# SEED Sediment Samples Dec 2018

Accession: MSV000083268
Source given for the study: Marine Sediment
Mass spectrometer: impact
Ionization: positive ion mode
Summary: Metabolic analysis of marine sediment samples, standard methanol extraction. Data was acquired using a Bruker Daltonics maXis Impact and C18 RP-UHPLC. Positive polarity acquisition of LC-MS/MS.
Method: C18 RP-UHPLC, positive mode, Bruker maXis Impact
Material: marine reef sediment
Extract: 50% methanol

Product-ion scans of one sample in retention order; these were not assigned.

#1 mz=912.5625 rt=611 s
m/z 912.5644(9999), 226.9450(3679), 200.9461(2646), 336.9193(1416), 216.9175(1198), 881.5475(1188), 158.9583(1075), 404.9034(799), 514.8739(662), 882.0474(662).

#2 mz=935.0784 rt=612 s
m/z 935.0742(9999), 226.9452(7915), 362.9167(2012), 158.9603(1943), 200.9473(1724), 394.8774(1606), 430.8991(1400), 216.9142(1166), 904.0560(1047), 388.8399(1010).

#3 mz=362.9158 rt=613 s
m/z 90.9741(9999), 158.9588(7309), 226.9445(3513), 361.1365(908), 91.9752(502), 184.8813(478).

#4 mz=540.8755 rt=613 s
m/z 200.9459(9999), 256.2578(1445), 336.9176(1119), 311.2861(1044), 283.2573(656), 284.2838(632), 158.9588(463), 226.9455(418), 64.9763(356), 216.9150(321).

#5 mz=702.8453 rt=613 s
m/z 226.9448(9999), 158.9588(2507), 362.9161(1608), 699.9459(1178), 90.9735(1006), 200.9467(963), 700.4434(837), 699.4399(727), 700.9529(533), 227.9478(521).

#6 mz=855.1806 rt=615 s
m/z 855.1821(9999), 226.9453(2654), 378.9035(1371), 853.5309(1247), 216.9165(980), 310.9193(895), 158.9585(840), 200.9465(782), 824.5165(632), 446.8908(624).

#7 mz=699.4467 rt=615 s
m/z 226.9448(9999), 697.5014(5444), 158.9604(2285), 200.9478(1319), 362.9154(1278), 699.4474(1242), 294.9294(584), 90.9761(571), 430.9001(453), 227.9463(420).

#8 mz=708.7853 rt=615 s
m/z 200.9465(9999), 226.9435(3652), 336.9173(2284), 158.9591(1650), 216.9171(1404), 368.8773(929), 174.9479(911), 310.9229(739), 420.8734(646), 90.9769(585).

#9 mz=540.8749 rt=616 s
m/z 200.9461(9999), 256.2556(1511), 311.2858(1136), 284.2863(934), 64.9764(744), 336.9160(683), 158.9589(634), 283.2602(602), 201.9486(546), 90.9746(534).

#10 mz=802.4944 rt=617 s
m/z 226.9454(9999), 200.9460(4858), 158.9591(4711), 336.9193(2425), 216.9167(2057), 326.8858(1488), 362.9146(1416), 218.9139(1349), 802.5002(1113), 394.8738(1095).

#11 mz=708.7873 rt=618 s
m/z 200.9465(9999), 226.9438(3313), 336.9170(2954), 158.9583(2822), 90.9740(1581), 216.9155(1507), 368.8793(1222), 378.9046(950), 310.9149(943), 404.9043(929).

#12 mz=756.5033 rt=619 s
m/z 226.9446(9999), 216.9155(6074), 756.5043(5170), 352.8864(3054), 158.9599(2544), 218.9123(1759), 721.4523(1662), 420.8706(1461), 362.9115(1444), 200.9446(1334).

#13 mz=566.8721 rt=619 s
m/z 226.9444(9999), 158.9585(4807), 90.9742(1744), 564.5859(704), 282.2679(530), 310.3019(525), 227.9488(345), 294.9265(302), 159.9649(270), 294.8630(243).

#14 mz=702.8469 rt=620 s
m/z 226.9445(9999), 699.9469(2439), 158.9590(2353), 699.4465(1550), 362.9149(1533), 200.9471(964), 700.4495(934), 430.9025(799), 294.9297(503), 700.9607(494).

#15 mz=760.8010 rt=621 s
m/z 226.9449(9999), 216.9167(3532), 352.8876(1844), 218.9112(1727), 420.8759(1633), 158.9599(1614), 200.9465(768), 422.8742(696), 362.9140(684), 354.8831(657).

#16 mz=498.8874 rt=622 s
m/z 158.9594(9999), 226.9450(6845), 90.9741(5595), 184.8831(678), 294.9293(416), 227.9474(279), 159.9615(249), 252.8728(227).

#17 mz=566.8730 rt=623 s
m/z 226.9449(9999), 158.9596(7074), 90.9736(1487), 282.2759(616), 310.3017(573), 200.9479(513), 564.5892(490), 227.9486(463), 362.9130(291), 312.3167(268).

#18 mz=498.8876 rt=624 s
m/z 158.9595(9999), 90.9743(6747), 226.9448(5849), 227.9492(648), 184.8845(572), 252.8687(460), 159.9619(387), 294.9354(332), 496.3165(329), 91.9761(319).

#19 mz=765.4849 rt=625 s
m/z 765.4827(9999), 226.9450(8808), 625.3660(2372), 158.9585(2298), 625.8724(1235), 200.9462(1221), 362.9197(1137), 218.9128(1050), 354.8854(995), 216.9156(856).

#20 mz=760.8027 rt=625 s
m/z 226.9452(9999), 216.9172(3720), 352.8880(2243), 158.9601(1892), 218.9143(1759), 420.8739(1470), 757.4883(1451), 200.9465(1330), 362.9182(1276), 354.8866(923).

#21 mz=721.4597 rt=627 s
m/z 721.4591(9999), 226.9458(2712), 581.3425(1808), 581.8444(1282), 200.9458(997), 216.9152(807), 174.9475(786), 158.9610(723), 582.3432(557), 378.9094(421).

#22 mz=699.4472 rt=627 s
m/z 699.4459(9999), 226.9445(4951), 559.3306(2583), 559.8352(1474), 158.9595(1182), 362.9142(638), 200.9463(560), 90.9736(530), 560.3350(481), 294.9288(249).

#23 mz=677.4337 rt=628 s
m/z 677.4337(9999), 200.9473(6103), 537.3209(2507), 537.8199(1830), 226.9451(1527), 216.9157(1094), 336.9176(1086), 158.9596(723), 218.9097(586), 538.3201(512).

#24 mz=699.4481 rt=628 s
m/z 226.9449(9999), 699.4475(4177), 158.9599(2448), 200.9470(1107), 362.9154(937), 559.3321(519), 559.8340(493), 227.9469(430), 294.9308(423), 90.9735(352).

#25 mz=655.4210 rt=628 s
m/z 655.4227(9999), 515.3029(2273), 515.8067(1941), 226.9463(1922), 216.9167(1711), 200.9473(978), 158.9612(774), 516.3049(568), 218.9130(488), 250.8709(290).

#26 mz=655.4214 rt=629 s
m/z 655.4213(9999), 216.9163(4675), 226.9448(3984), 158.9598(3454), 200.9480(2440), 515.3007(1927), 90.9746(1881), 515.8015(1060), 336.9115(843), 64.9775(804).

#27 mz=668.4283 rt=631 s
m/z 668.4293(9999), 226.9454(4362), 200.9473(2462), 158.9596(1256), 90.9766(588), 216.9152(552), 311.2865(526), 326.8902(367), 336.9170(363), 258.9033(283).

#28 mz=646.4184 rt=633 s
m/z 646.4180(9999), 226.9444(1294), 158.9614(994), 90.9740(715), 174.9469(673), 218.9134(594), 200.9478(547), 216.9159(532), 643.5029(267).

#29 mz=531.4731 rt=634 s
m/z 531.4736(9999), 200.9464(2883), 158.9589(2085), 226.9476(1665), 90.9738(1240), 190.9165(430), 216.9169(302), 326.8881(292), 528.3818(234), 128.9483(226).

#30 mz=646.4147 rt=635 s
m/z 646.4141(9999), 226.9467(2512), 216.9156(1527), 158.9599(1227), 200.9469(1221), 174.9488(576), 336.9183(559), 90.9755(553), 218.9127(524).

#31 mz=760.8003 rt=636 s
m/z 226.9459(9999), 216.9177(4550), 352.8876(2898), 218.9147(2308), 158.9593(2019), 420.8738(1655), 90.9754(1443), 362.9182(1208), 200.9470(940), 294.9335(828).

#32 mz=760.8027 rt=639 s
m/z 226.9459(9999), 216.9167(5976), 158.9605(2741), 352.8882(2688), 420.8728(1525), 362.9163(1505), 218.9131(1171), 422.8751(1008), 354.8829(899), 294.9294(812).

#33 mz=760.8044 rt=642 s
m/z 226.9458(9999), 216.9168(5463), 158.9592(2995), 352.8889(2160), 420.8735(1446), 218.9157(1322), 362.9144(1256), 294.9332(841), 200.9467(762), 422.8712(579).

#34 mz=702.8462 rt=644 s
m/z 226.9458(9999), 158.9597(2280), 362.9178(1634), 700.4577(995), 430.9053(698), 200.9465(662), 90.9739(595), 700.9623(518), 294.9297(414), 216.9162(286).

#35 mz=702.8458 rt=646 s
m/z 226.9458(9999), 158.9600(2315), 700.4579(2013), 700.9581(1908), 362.9181(1520), 294.9311(900), 90.9745(629), 430.9011(381), 200.9470(358), 227.9480(358).

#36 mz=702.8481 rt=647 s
m/z 226.9459(9999), 158.9601(2376), 700.4562(1317), 90.9746(1153), 700.9606(1119), 362.9193(921), 294.9300(552), 200.9475(405), 430.9016(247), 216.9161(241).

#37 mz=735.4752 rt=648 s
m/z 226.9463(9999), 735.4785(6435), 158.9604(3227), 200.9458(2549), 216.9175(2435), 90.9750(1943), 362.9182(1905), 294.9290(1032), 430.9021(774), 326.8927(727).

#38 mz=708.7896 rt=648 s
m/z 200.9478(9999), 226.9462(9462), 158.9602(3869), 216.9186(3547), 678.9468(3249), 336.9201(2558), 310.9285(1703), 705.4615(1571), 707.1557(1465), 243.9362(1333).

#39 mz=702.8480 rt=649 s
m/z 226.9461(9999), 158.9608(1915), 362.9180(1279), 90.9744(685), 294.9315(638), 430.9029(576), 200.9456(456), 700.4580(426), 216.9168(344), 227.9512(295).

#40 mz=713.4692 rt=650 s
m/z 713.4636(9999), 226.9460(4413), 216.9175(3788), 158.9590(2851), 200.9461(1851), 711.4205(1325), 206.8876(857), 90.9749(771), 336.9177(742), 242.9332(713).

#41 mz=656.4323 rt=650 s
m/z 656.4327(9999), 226.9460(3647), 158.9604(2558), 216.9162(2037), 200.9482(813), 352.8897(697), 90.9746(593), 336.9167(570), 80.9449(424), 326.8837(397).

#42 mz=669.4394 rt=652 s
m/z 669.4402(9999), 200.9468(4096), 226.9457(3901), 158.9611(2001), 311.2883(1345), 90.9737(1019), 216.9177(806), 666.4453(641), 665.9353(556), 362.9165(503).

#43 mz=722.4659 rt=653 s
m/z 226.9456(9999), 722.4724(8666), 216.9173(5073), 685.4190(2812), 200.9469(2658), 158.9595(1599), 90.9746(1376), 581.3419(1152), 352.8901(1115), 686.4193(1103).

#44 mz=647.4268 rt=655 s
m/z 647.4266(9999), 226.9456(2668), 216.9186(1710), 90.9752(1122), 158.9600(1009), 200.9468(817), 218.9165(545).

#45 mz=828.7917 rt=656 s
m/z 226.9464(9999), 216.9173(3701), 352.8884(3257), 420.8758(2729), 362.9179(2561), 158.9595(1634), 430.9053(1588), 354.8894(1333), 218.9168(1066), 294.9311(958).

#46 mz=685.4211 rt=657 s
m/z 685.4212(9999), 226.9462(652), 216.9180(605), 158.9609(337), 218.9158(204), 90.9738(103), 200.9479(94), 352.8921(78), 342.8603(55), 80.9470(51).

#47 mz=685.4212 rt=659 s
m/z 685.4213(9999), 216.9182(79), 226.9461(77).

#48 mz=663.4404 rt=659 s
m/z 495.2554(9999), 551.3167(6132), 439.1947(3437), 496.2588(3349), 607.3765(2878), 226.9455(1839), 552.3182(1772), 663.4327(1545), 608.3817(1360), 158.9608(1186).

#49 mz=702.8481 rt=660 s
m/z 226.9458(9999), 158.9604(2737), 362.9182(1389), 90.9750(702), 430.9060(513), 294.9333(449), 227.9487(366), 216.9184(286), 200.9465(285).

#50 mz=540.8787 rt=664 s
m/z 200.9476(9999), 256.2589(1367), 311.2869(971), 158.9613(788), 336.9225(741), 284.2857(709), 64.9755(570), 226.9476(387), 283.2585(313), 208.8861(310).

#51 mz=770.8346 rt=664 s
m/z 226.9466(9999), 362.9173(1979), 158.9598(1738), 430.9047(1662), 294.9331(701), 227.9478(481), 90.9754(429), 216.9210(262), 200.9465(257), 498.8961(238).

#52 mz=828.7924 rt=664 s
m/z 226.9463(9999), 216.9183(3955), 420.8772(2951), 352.8906(2876), 158.9594(1942), 362.9173(1859), 430.9071(1257), 354.8874(1101), 218.9151(1072), 488.8616(861).

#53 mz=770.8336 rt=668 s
m/z 226.9465(9999), 362.9191(2270), 158.9602(2130), 430.9039(1393), 294.9350(630), 200.9486(503), 90.9741(491), 498.8893(345), 216.9174(321), 227.9502(299).

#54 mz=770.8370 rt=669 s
m/z 226.9466(9999), 362.9190(2254), 158.9607(1598), 430.9041(922), 294.9319(818), 90.9750(621), 227.9513(360), 200.9467(322), 216.9170(233).

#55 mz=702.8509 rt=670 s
m/z 226.9468(9999), 158.9611(2832), 362.9196(1451), 90.9753(1085), 294.9331(654), 430.9042(527), 200.9484(418), 227.9499(290), 216.9188(209).

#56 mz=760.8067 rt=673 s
m/z 226.9469(9999), 216.9181(5395), 158.9612(3091), 352.8915(2132), 218.9145(2104), 420.8753(1477), 362.9164(1210), 90.9751(989), 294.9338(896), 354.8889(892).

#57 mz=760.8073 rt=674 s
m/z 226.9473(9999), 216.9186(4138), 420.8755(1597), 352.8905(1590), 158.9621(1428), 218.9168(1221), 362.9216(1139), 294.9316(698), 422.8724(668), 430.9062(562).

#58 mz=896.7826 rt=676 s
m/z 226.9478(9999), 420.8769(4060), 216.9187(3989), 352.8911(3794), 362.9212(2817), 430.9098(2214), 158.9612(1990), 488.8614(1570), 422.8735(1483), 556.8502(1373).

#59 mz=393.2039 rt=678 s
m/z 393.2031(9999), 90.9744(1435), 391.1828(464).

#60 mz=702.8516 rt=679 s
m/z 226.9475(9999), 158.9611(2551), 362.9188(1572), 90.9753(812), 430.9084(590), 294.9347(565), 200.9467(230), 216.9181(220), 227.9502(220).

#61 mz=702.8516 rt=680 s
m/z 226.9475(9999), 158.9610(2367), 362.9210(1024), 90.9757(759), 294.9332(621), 430.9052(421), 227.9495(334), 200.9501(295).

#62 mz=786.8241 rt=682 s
m/z 226.9473(9999), 158.9603(3051), 216.9200(2151), 362.9214(1459), 310.9231(1431), 200.9500(1301), 90.9753(1233), 243.9371(1064), 378.9081(788), 410.8608(676).

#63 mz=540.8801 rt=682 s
m/z 200.9492(9999), 256.2614(1927), 311.2912(1698), 284.2894(876), 158.9629(763), 282.2803(756), 283.2670(590), 64.9793(451), 336.9183(435), 312.2912(421).

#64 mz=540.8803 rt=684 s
m/z 200.9487(9999), 282.2748(4880), 283.2762(3020), 256.2616(984), 284.2892(909), 311.2911(814), 281.2914(761), 226.9458(733), 90.9754(646), 299.3015(646).

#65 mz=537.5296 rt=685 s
m/z 282.2748(9999), 299.3012(2016), 283.2784(1968), 281.2918(1423), 200.9489(1223), 300.3044(450), 284.2810(296).

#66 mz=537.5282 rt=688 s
m/z 282.2751(9999), 299.3005(2400), 283.2783(2189), 281.2903(1721), 200.9490(1525), 256.2599(446), 284.2835(406), 300.3050(397), 311.2910(394), 537.5254(327).

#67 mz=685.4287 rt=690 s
m/z 685.4274(9999), 216.9202(2776), 226.9478(2396), 158.9608(1308), 200.9505(768), 218.9184(725), 336.9256(640), 90.9767(450), 206.8905(383), 227.9534(325).

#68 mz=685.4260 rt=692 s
m/z 685.4283(9999), 226.9477(2279), 216.9175(2080), 158.9618(945), 200.9480(696), 218.9185(597), 90.9773(474), 362.9257(382), 352.8901(369), 342.8657(275).

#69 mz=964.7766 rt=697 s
m/z 226.9486(9999), 420.8808(4353), 362.9226(3200), 352.8920(3025), 488.8642(2497), 430.9061(2241), 216.9200(2023), 294.9338(1465), 158.9633(1388), 422.8793(1273).

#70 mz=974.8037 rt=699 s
m/z 226.9486(9999), 430.9090(6386), 362.9217(4509), 498.8944(2095), 158.9612(2090), 566.8801(1994), 294.9337(1269), 634.8742(923), 702.8567(715), 336.9258(710).

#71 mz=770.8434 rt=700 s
m/z 226.9490(9999), 362.9221(2932), 158.9619(1712), 430.9097(1201), 294.9354(1024), 227.9515(468), 90.9766(417), 498.8937(233).

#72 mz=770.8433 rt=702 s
m/z 226.9491(9999), 362.9210(2624), 158.9619(1985), 430.9079(1576), 294.9352(676), 90.9761(404), 227.9503(278), 228.9526(249), 216.9209(234).

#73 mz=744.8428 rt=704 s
m/z 200.9501(9999), 336.9232(7162), 226.9495(5683), 158.9627(2004), 216.9187(1794), 404.9151(1566), 268.9369(860), 741.4307(547), 218.9176(495), 405.9316(490).

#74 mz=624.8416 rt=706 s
m/z 622.0228(9999), 226.9485(2890), 216.9199(1936), 623.0218(1357), 158.9623(1243), 540.0018(1228), 218.9171(494), 200.9476(355), 90.9762(341), 393.9665(295).

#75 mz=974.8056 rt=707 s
m/z 226.9496(9999), 430.9101(6152), 362.9228(5258), 498.8976(2507), 566.8805(1793), 294.9367(1499), 158.9632(1297), 634.8648(743), 702.8627(472), 216.9211(378).

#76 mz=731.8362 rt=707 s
m/z 226.9494(9999), 158.9618(4074), 362.9225(1622), 90.9758(1191), 200.9512(1122), 216.9226(980), 728.4967(976), 294.9347(850), 430.9097(669), 420.8818(534).

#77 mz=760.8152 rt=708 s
m/z 226.9487(9999), 216.9210(3217), 218.9173(1922), 352.8959(1838), 158.9612(1808), 420.8789(1709), 362.9214(1211), 294.9339(871), 200.9508(836), 354.8892(684).

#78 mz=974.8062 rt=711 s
m/z 226.9488(9999), 430.9093(6327), 362.9230(5971), 498.8953(2252), 566.8846(2059), 294.9352(1660), 158.9634(1141), 634.8719(1089), 431.9128(446), 702.8642(420).

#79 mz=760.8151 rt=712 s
m/z 226.9495(9999), 216.9212(4553), 158.9629(1926), 352.8929(1708), 420.8826(1692), 218.9186(1649), 200.9498(1221), 362.9234(1111), 430.9092(777), 354.8897(671).

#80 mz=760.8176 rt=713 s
m/z 226.9494(9999), 216.9211(4150), 158.9633(2575), 218.9177(1831), 420.8825(1294), 352.8958(1257), 362.9222(1195), 200.9511(947), 90.9764(929), 354.8948(710).

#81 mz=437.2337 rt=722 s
m/z 437.2331(9999), 435.2163(1009), 184.8846(693), 107.9677(543), 252.8758(533), 175.9538(460).

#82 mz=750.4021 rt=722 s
m/z 709.3767(9999), 710.3809(5317), 711.3782(5239), 712.3817(2135), 226.9500(1365), 216.9208(683), 158.9637(301), 713.3835(283), 218.9183(260), 693.3477(224).

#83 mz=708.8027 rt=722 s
m/z 200.9503(9999), 226.9495(4558), 158.9621(3164), 216.9205(2925), 336.9247(1759), 243.9383(1412), 90.9756(1252), 242.9381(706), 394.8923(600), 175.9550(539).

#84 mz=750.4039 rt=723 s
m/z 709.3774(9999), 711.3777(5922), 710.3813(5341), 712.3800(1764), 226.9501(625), 216.9210(455), 713.3838(281), 158.9631(209).

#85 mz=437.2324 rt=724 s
m/z 437.2316(9999), 184.8882(869), 107.9665(471), 435.2150(338).

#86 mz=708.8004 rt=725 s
m/z 200.9507(9999), 226.9492(3579), 216.9199(2044), 336.9224(1550), 158.9640(999), 232.9095(817), 310.9217(629), 368.8820(604), 90.9784(515), 378.9073(484).

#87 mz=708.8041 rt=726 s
m/z 200.9508(9999), 226.9503(2491), 336.9251(1378), 216.9234(1267), 158.9622(1151), 310.9290(758), 218.9186(735), 90.9764(689), 300.8947(550), 232.9115(499).
